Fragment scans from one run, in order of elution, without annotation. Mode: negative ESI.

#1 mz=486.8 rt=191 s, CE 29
strong (>30%): 242.0 243.9
weak (<5%): 225.1 227.0

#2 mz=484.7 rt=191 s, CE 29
strong (>30%): 242.0
weak (<5%): 225.0

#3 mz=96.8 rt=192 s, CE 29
strong (>30%): 96.6
weak (<5%): 52.7

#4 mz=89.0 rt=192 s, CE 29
strong (>30%): 88.6
medium (5-30%): 87.7

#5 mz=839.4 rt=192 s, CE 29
strong (>30%): 779.3 807.5
medium (5-30%): 747.4 748.4 780.3 789.5 808.6 821.3 822.5
weak (<5%): 682.3 683.4 763.4 790.5 805.5

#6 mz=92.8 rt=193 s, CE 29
strong (>30%): 92.8
weak (<5%): 60.9 72.0 91.0

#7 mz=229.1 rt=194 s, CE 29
strong (>30%): 129.9 185.0
medium (5-30%): 186.1
weak (<5%): 114.9 115.9 131.0 211.0

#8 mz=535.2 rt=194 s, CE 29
strong (>30%): 503.3
medium (5-30%): 504.3 517.3
weak (<5%): 435.3

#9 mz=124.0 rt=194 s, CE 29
strong (>30%): 61.7 79.6 124.0
medium (5-30%): 104.9
weak (<5%): 59.8 78.2 91.8 104.0 105.8 107.7

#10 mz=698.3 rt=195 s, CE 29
strong (>30%): 666.3
medium (5-30%): 667.3

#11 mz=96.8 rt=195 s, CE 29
strong (>30%): 96.8
weak (<5%): 52.7

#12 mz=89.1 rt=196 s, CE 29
strong (>30%): 88.8
weak (<5%): 74.9

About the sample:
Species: Nicotiana tabacum
Method: LC-MS negative ion mode, Thermo LTQ
Material: leaf
Strain: White Burley
Dataset: M-CMV infected Nicotiana tabacum
Accession: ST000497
